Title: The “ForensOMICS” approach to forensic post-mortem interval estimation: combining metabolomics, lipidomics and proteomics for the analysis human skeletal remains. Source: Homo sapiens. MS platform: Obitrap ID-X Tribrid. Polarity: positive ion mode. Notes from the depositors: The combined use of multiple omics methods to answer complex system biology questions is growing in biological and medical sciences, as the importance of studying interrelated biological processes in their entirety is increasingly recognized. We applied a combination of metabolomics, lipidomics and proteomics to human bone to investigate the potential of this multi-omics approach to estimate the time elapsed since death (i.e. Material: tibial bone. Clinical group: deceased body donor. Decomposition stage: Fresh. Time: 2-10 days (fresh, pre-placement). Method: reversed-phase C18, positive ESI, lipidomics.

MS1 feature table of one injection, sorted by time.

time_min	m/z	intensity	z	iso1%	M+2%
8.83	953.820	3.3e6	-	-	-
8.83	740.604	2.7e6	1	53	-
8.83	726.625	1.8e6	1	57	-
8.83	607.096	1.5e6	-	-	-
8.83	568.401	1.4e6	-	-	-
8.83	976.745	1.2e6	-	-	-
8.83	998.783	1.0e6	-	-	-
8.83	779.050	1.0e6	-	-	-
8.83	621.394	8.1e5	-	-	-
8.83	755.660	8.0e5	-	-	-
8.83	854.671	6.8e5	-	-	-
8.84	855.744	3.6e6	1	50	-
8.84	936.822	1.4e6	-	-	-
8.84	1004.818	9.8e5	1	66	-
8.84	747.614	9.4e5	-	-	-
8.84	1023.789	8.7e5	-	-	-
8.84	1170.859	6.8e5	-	-	-
8.84	698.594	8.9e5	-	-	-
8.84	880.686	7.7e5	-	-	-
8.85	832.668	2.0e6	-	-	-
8.85	568.567	7.8e5	-	-	-
8.87	712.610	2.9e6	1	50	-
8.87	766.619	2.2e6	1	49	-
8.87	651.456	1.4e6	-	-	-
8.87	753.974	1.1e6	-	-	-
8.87	369.353	9.5e5	-	-	-
8.87	563.738	9.3e5	-	-	-
8.87	731.962	9.0e5	-	-	-
8.87	558.418	8.9e5	-	-	-
8.87	725.613	7.8e5	-	-	-
8.87	859.104	7.5e5	-	-	-
8.87	789.615	7.2e5	-	-	-
8.88	881.685	1.6e6	-	-	-
8.88	855.671	1.2e6	-	-	-
8.88	833.671	1.2e6	-	-	-
8.88	962.838	1.1e6	1	71	-
8.88	926.755	1.1e6	1	79	-
8.88	743.581	1.0e6	-	-	-
8.88	784.664	1.0e6	-	-	-
8.88	837.698	9.3e5	-	-	-
8.88	636.447	9.2e5	3	104	-
8.88	565.568	8.4e5	-	-	-
8.88	690.998	6.2e5	-	-	-
8.89	958.806	2.8e6	1	60	-
8.89	742.620	2.3e6	1	61	-
8.89	1006.790	1.7e6	-	-	-
8.89	972.739	1.5e6	1	62	-
8.89	898.716	1.3e6	-	-	-
8.89	785.630	1.1e6	1	45	-
8.89	897.679	1.1e6	-	-	-
8.89	735.024	9.7e5	-	-	-
8.89	643.407	8.6e5	-	-	-
8.89	700.558	8.5e5	-	-	-
8.89	968.167	8.3e5	-	-	-
8.89	819.512	7.6e5	-	-	-
8.89	859.703	7.2e5	-	-	-
8.89	665.798	6.6e5	-	-	-
8.90	826.710	8.3e5	-	-	-
8.91	580.430	9.5e5	-	-	-
8.91	801.623	1.7e6	-	-	-
8.91	539.051	1.0e6	-	-	-
8.92	979.837	2.1e6	-	-	-
8.92	769.596	1.2e6	1	63	-
8.93	827.638	1.6e6	1	41	-
8.93	759.614	8.0e5	-	-	-
8.94	802.657	2.5e6	1	48	-
8.94	583.077	1.1e6	-	-	-
8.94	696.578	8.0e5	-	-	-
8.94	496.386	6.7e5	-	-	-
8.94	831.690	6.6e5	-	-	-
8.95	884.756	9.8e5	1	64	-
8.95	727.628	7.9e5	-	-	-
8.95	838.714	7.0e5	-	-	-
8.97	907.701	1.5e6	-	-	-
8.97	844.705	1.2e6	1	68	-
8.97	924.698	9.3e5	-	-	-
8.97	709.948	8.6e5	-	-	-
8.97	940.726	7.7e5	-	-	-
8.97	785.591	7.1e5	-	-	-
8.97	771.611	6.7e5	-	-	-
8.98	862.715	6.2e5	-	-	-
8.99	825.622	6.5e5	-	-	-
8.99	911.776	2.0e6	-	-	-
8.99	744.635	1.6e6	1	43	-
8.99	616.961	1.0e6	-	-	-
8.99	924.643	8.9e5	-	-	-
8.99	851.638	6.6e5	-	-	-
8.99	469.362	6.6e5	-	-	-
8.99	1018.826	6.2e5	-	-	-
9.00	983.795	2.0e6	-	-	-
9.00	1007.794	1.0e6	-	-	-
9.01	809.654	3.1e6	1	46	24
9.01	742.620	2.2e6	-	-	-
9.01	1057.277	1.5e6	-	-	-
9.01	936.786	1.3e6	1	88	-
9.01	775.606	1.2e6	-	-	-
9.01	853.652	1.2e6	-	-	-
9.01	933.717	1.0e6	-	-	-
9.01	598.086	8.8e5	-	-	-
9.01	563.738	8.8e5	-	-	-
9.01	593.090	7.9e5	-	-	-
9.01	651.122	7.9e5	-	-	-
9.01	883.767	7.8e5	-	-	-
9.03	728.641	2.5e6	1	42	-
9.03	910.771	2.4e6	-	-	-
9.03	710.594	2.2e6	1	49	-
9.03	986.766	1.9e6	-	-	-
9.03	1008.804	1.1e6	-	-	-
9.03	958.734	9.4e5	-	-	-
9.03	1015.800	8.0e5	-	-	-
9.03	369.353	7.3e5	-	-	-
9.03	722.595	7.1e5	-	-	-
9.04	736.610	2.6e6	1	41	-
9.04	762.626	2.2e6	1	55	-
9.04	852.692	2.2e6	1	60	-
9.04	929.762	2.1e6	-	-	-
9.04	828.674	1.4e6	-	-	-
9.04	773.590	1.3e6	1	37	-
9.04	962.839	9.5e5	-	-	-
9.04	735.024	6.8e5	-	-	-
9.05	1056.277	1.0e6	-	-	-
9.06	740.640	3.8e6	1	51	-
9.06	513.420	7.6e5	-	-	-
9.07	812.689	2.8e6	-	-	-
9.07	799.606	1.5e6	1	54	-
9.07	1058.276	1.1e6	1	61	-
9.07	1000.816	8.7e5	-	-	-
9.07	745.592	8.2e5	-	-	-
9.07	984.800	8.2e5	-	-	-
9.07	963.844	7.7e5	-	-	-
9.07	712.609	6.9e5	-	-	-
9.08	882.763	3.0e6	-	-	-
9.08	968.755	1.5e6	-	-	-
9.08	731.961	1.2e6	-	-	-
9.08	839.714	8.6e5	-	-	-
9.08	628.501	7.6e5	-	-	-
9.11	539.385	8.2e5	-	-	-
9.11	668.985	7.4e5	-	-	-
9.11	664.460	6.6e5	-	-	-
9.11	439.383	6.4e5	-	-	-
9.12	867.711	2.3e6	-	-	-
9.12	865.597	1.8e6	-	-	-
9.12	887.611	1.6e6	-	-	-
9.12	815.631	1.1e6	-	-	-
9.12	656.532	8.7e5	-	-	-
9.12	690.998	8.3e5	-	-	-
9.13	914.761	2.8e6	1	46	-
9.13	816.675	2.7e6	1	56	-
9.13	967.721	2.3e6	-	-	-
9.13	750.626	2.2e6	1	52	-
9.13	987.767	1.8e6	-	-	-
9.13	662.573	1.5e6	-	-	-
9.13	621.772	1.2e6	-	-	-
9.13	744.636	1.1e6	1	61	-
9.13	760.616	1.1e6	-	-	-
9.13	687.936	1.0e6	-	-	-
9.13	968.167	1.0e6	-	-	-
9.13	621.394	8.9e5	-	-	-
9.13	859.104	7.0e5	-	-	-
9.14	577.520	3.8e6	1	51	-
9.14	982.791	3.1e6	-	-	-
9.14	772.658	1.7e6	-	-	-
9.14	548.505	1.3e6	-	-	-
9.14	954.823	1.2e6	-	-	-
9.15	617.513	2.3e6	1	40	-
9.15	775.607	1.1e6	-	-	-
9.15	866.601	8.2e5	-	-	-
9.15	958.772	8.0e5	-	-	-
9.16	798.680	3.2e6	-	-	-
9.16	728.641	2.2e6	1	56	-
9.16	912.746	3.2e6	-	-	-
9.16	827.703	1.6e6	-	-	-
9.16	761.590	1.4e6	-	-	-
9.16	880.720	9.8e5	-	-	-
9.17	643.528	2.7e6	1	41	-
9.17	759.612	2.0e6	-	-	-
9.17	788.644	1.2e6	-	-	-
9.17	843.707	1.1e6	-	-	-
9.17	737.629	1.1e6	-	-	-
9.17	666.604	1.1e6	1	64	-
9.17	798.000	9.0e5	-	-	-
9.17	853.694	7.2e5	-	-	-
9.17	989.679	6.2e5	-	-	-
9.18	643.407	1.1e6	-	-	-
9.18	713.011	9.1e5	-	-	-
9.18	540.412	8.3e5	-	-	-
9.18	820.013	7.7e5	-	-	-
9.19	785.627	1.2e6	1	71	-
9.19	509.385	7.5e5	-	-	-
9.20	840.692	2.9e6	1	71	48
9.20	621.546	1.3e6	-	-	-
9.20	833.639	7.7e5	-	-	-
9.20	665.922	7.3e5	-	-	-
9.21	703.541	8.1e5	-	-	-
9.21	757.036	6.5e5	-	-	-
9.22	1023.827	1.0e6	-	-	-
9.22	1015.801	8.3e5	-	-	-
9.23	993.748	3.5e6	-	-	-
9.23	996.801	2.2e6	1	75	-
9.23	854.708	2.0e6	-	-	-
9.23	1016.812	1.5e6	-	-	-
9.23	698.609	1.5e6	1	45	-
9.23	816.705	1.3e6	-	-	-
9.23	1024.833	1.3e6	-	-	-
9.23	775.987	9.6e5	-	-	-
9.23	1038.778	9.4e5	-	-	-
9.23	877.666	8.9e5	-	-	-
9.23	933.715	8.8e5	-	-	-
9.23	598.087	8.7e5	-	-	-
9.23	841.525	8.6e5	-	-	-
9.23	519.044	7.6e5	-	-	-
9.23	859.105	6.9e5	-	-	-
9.23	891.710	6.5e5	-	-	-
9.24	584.438	6.8e5	-	-	-
9.25	871.739	2.7e6	-	-	-
9.25	1170.857	1.2e6	-	-	-
9.25	863.718	1.1e6	-	-	-
9.25	834.615	1.1e6	-	-	-
9.25	659.514	1.1e6	-	-	-
9.25	967.665	1.0e6	2	134	-
9.25	709.948	9.6e5	-	-	-
9.25	726.626	8.2e5	-	-	-
9.25	729.593	7.8e5	-	-	-
9.25	891.750	7.4e5	-	-	-
9.25	1001.760	7.3e5	-	-	-
9.25	557.446	6.8e5	-	-	-
9.26	789.685	3.4e6	1	40	-
9.26	493.390	9.3e5	-	-	-
9.26	687.935	7.8e5	-	-	-
9.26	596.510	6.8e5	-	-	-
9.26	1022.824	1.7e6	-	-	-
9.26	578.414	8.6e5	-	-	-
9.27	943.724	2.5e6	-	-	-
9.27	862.714	1.9e6	-	-	-
9.27	866.601	9.4e5	-	-	-
9.27	664.589	8.2e5	-	-	-
9.29	830.688	3.9e6	1	61	-
9.29	964.716	1.9e6	-	-	-
9.29	890.746	1.4e6	-	-	-
9.29	578.588	1.1e6	-	-	-
9.29	1082.805	1.1e6	-	-	-
9.29	845.720	9.8e5	-	-	-
9.29	828.704	9.3e5	-	-	-
9.29	931.637	9.0e5	-	-	-
9.29	651.123	6.3e5	-	-	-
9.30	754.620	2.9e6	1	53	-
9.30	577.575	8.0e5	-	-	-
9.30	814.664	7.5e5	-	-	-
9.31	593.089	6.5e5	-	-	-
9.32	607.765	1.0e6	-	-	-
9.32	909.624	9.1e5	-	-	-
9.33	594.583	3.4e6	1	49	-
9.33	576.572	1.7e6	-	-	-
9.33	1018.826	1.2e6	-	-	-
9.33	916.766	7.9e5	-	-	-
9.33	628.464	7.7e5	-	-	-
9.33	950.716	6.6e5	-	-	-
9.34	628.604	2.4e6	1	49	-
9.34	1001.820	1.2e6	-	-	-
9.34	889.740	9.8e5	-	-	-
9.34	946.656	8.1e5	-	-	-
9.34	771.654	7.2e5	-	-	-
9.34	859.104	6.3e5	-	-	-
9.35	917.726	1.7e6	-	-	-
9.35	813.661	1.3e6	-	-	-
9.35	1126.831	1.2e6	-	-	-
9.35	584.474	9.1e5	-	-	-
9.36	558.418	1.1e6	-	-	-
9.36	665.922	6.7e5	-	-	-
9.36	839.677	6.2e5	-	-	-
9.36	834.682	3.4e6	-	-	-
9.36	549.063	9.6e5	-	-	-
9.36	568.736	7.3e5	-	-	-
9.37	926.745	3.3e6	-	-	-
9.37	942.739	2.7e6	-	-	-
9.37	856.705	2.1e6	1	39	-
9.37	602.588	1.5e6	-	-	-
9.37	1002.831	9.9e5	1	66	-
9.37	651.457	7.0e5	-	-	-
9.38	888.734	1.4e6	-	-	-
9.38	829.654	1.3e6	-	-	-
9.38	884.737	1.3e6	-	-	-
9.38	713.011	8.7e5	-	-	-
9.38	363.312	7.1e5	-	-	-
9.38	496.386	6.8e5	-	-	-
9.40	756.632	6.4e5	-	-	-
9.41	985.768	1.4e6	-	-	-
9.41	597.752	6.7e5	-	-	-
9.42	806.687	3.8e6	1	54	-
9.42	524.375	8.8e5	-	-	-
9.42	745.592	7.1e5	-	-	-
9.43	740.641	3.7e6	-	-	-
9.43	1130.296	8.7e5	-	-	-
9.44	954.796	3.4e6	1	63	-
9.44	787.645	1.4e6	-	-	-
9.45	883.700	3.3e6	1	48	-
9.45	855.669	2.8e6	-	-	-
9.45	796.696	2.1e6	-	-	-
9.45	775.645	1.1e6	-	-	-
9.45	959.753	1.0e6	-	-	-
9.46	553.726	1.4e6	-	-	-
9.46	809.627	6.3e5	-	-	-
9.46	583.077	7.3e5	3	123	-
9.46	666.132	7.0e5	-	-	-
9.46	866.601	6.5e5	-	-	-
9.46	552.353	6.4e5	-	-	-
9.47	797.627	2.3e6	-	-	-
9.47	593.089	9.3e5	-	-	-
9.47	1131.297	9.0e5	1	94	-
9.47	469.362	7.2e5	-	-	-
9.48	846.719	3.5e6	1	57	-
9.48	808.703	3.5e6	1	61	-
9.48	772.615	3.0e6	-	-	-
9.48	935.731	2.5e6	-	-	-
9.48	769.671	1.4e6	-	-	-
9.48	539.051	1.4e6	-	-	-
9.48	856.671	1.2e6	-	-	-
9.48	735.024	1.0e6	-	-	-
9.48	957.770	8.0e5	-	-	-
9.48	563.738	7.9e5	-	-	-
9.48	598.087	7.4e5	-	-	-
9.48	646.971	6.7e5	-	-	-
9.49	741.645	1.7e6	-	-	-
9.49	811.685	1.5e6	1	50	-
9.49	837.736	7.8e5	-	-	-
9.49	1012.785	7.5e5	-	-	-
9.50	773.666	8.3e5	-	-	-
9.51	834.615	7.5e5	-	-	-
9.52	881.684	3.5e6	-	-	-
9.52	771.612	2.4e6	-	-	-
9.52	837.700	1.6e6	-	-	-
9.52	770.651	9.4e5	-	-	-
9.52	1011.784	8.0e5	-	-	-
9.52	788.648	7.6e5	-	-	-
9.52	537.678	6.3e5	-	-	-
9.53	973.789	3.8e6	-	-	-
9.53	636.781	1.1e6	-	-	-
9.53	687.935	1.0e6	-	-	-
9.53	934.730	9.9e5	-	-	-
9.53	967.841	9.6e5	-	-	-
9.53	924.643	8.1e5	-	-	-
9.53	931.637	7.7e5	-	-	-
9.53	841.691	7.6e5	-	-	-
9.53	558.417	7.5e5	-	-	-
9.53	729.593	7.0e5	-	-	-
9.54	974.751	1.9e6	1	49	-
9.54	798.631	1.1e6	-	-	-
9.55	1006.828	3.3e6	1	60	-
9.55	799.683	2.3e6	-	-	-
9.55	912.787	1.1e6	1	62	-
9.55	1035.863	6.9e5	-	-	-
9.56	882.687	1.9e6	-	-	-
9.56	998.803	1.9e6	-	-	-
9.56	943.757	1.0e6	-	-	-
9.56	823.720	7.5e5	-	-	-
9.57	839.675	7.6e5	-	-	-
9.57	1017.816	1.1e6	-	-	-
9.57	799.641	6.9e5	-	-	-
9.57	627.437	6.4e5	-	-	-
9.59	539.385	1.1e6	-	-	-
9.59	636.447	1.0e6	-	-	-
9.59	568.736	8.4e5	-	-	-
9.59	524.709	7.4e5	-	-	-
9.59	612.505	7.2e5	-	-	-
9.60	634.614	1.7e6	1	50	-
9.60	969.772	1.4e6	-	-	-
9.60	800.687	1.1e6	-	-	-
9.60	967.665	7.4e5	-	-	-
9.60	738.625	6.6e5	-	-	-
9.61	907.700	3.4e6	1	58	-
9.61	992.848	2.8e6	1	72	-
9.61	865.689	9.6e5	-	-	-
9.62	709.949	8.7e5	-	-	-
9.62	841.719	8.2e5	1	69	-
9.62	597.752	7.6e5	-	-	-
9.64	608.598	1.4e6	1	44	-
9.64	756.671	1.1e6	-	-	-
9.64	837.685	2.8e6	1	31	-
9.64	757.036	7.0e5	-	-	-
9.65	782.687	2.7e6	1	50	-
9.65	934.719	1.2e6	-	-	-
9.65	731.961	8.2e5	-	-	-
9.66	990.834	3.6e6	1	75	-
9.66	796.667	3.0e6	-	-	-
9.66	442.339	7.3e5	-	-	-
9.66	1019.870	7.1e5	-	-	-
9.66	637.115	7.0e5	-	-	-
9.67	995.788	8.4e5	-	-	-
9.68	839.716	1.8e6	1	33	-
9.68	999.805	1.2e6	-	-	-
9.68	801.661	7.7e5	-	-	-
9.68	891.704	6.9e5	-	-	-
9.69	996.791	8.6e5	-	-	-
9.70	933.714	1.9e6	-	-	-
9.70	687.935	9.8e5	-	-	-
9.70	635.618	6.8e5	-	-	-
9.71	845.708	1.3e6	-	-	-
9.71	802.663	7.8e5	-	-	-
9.71	970.821	7.4e5	-	-	-
9.71	646.972	6.6e5	-	-	-
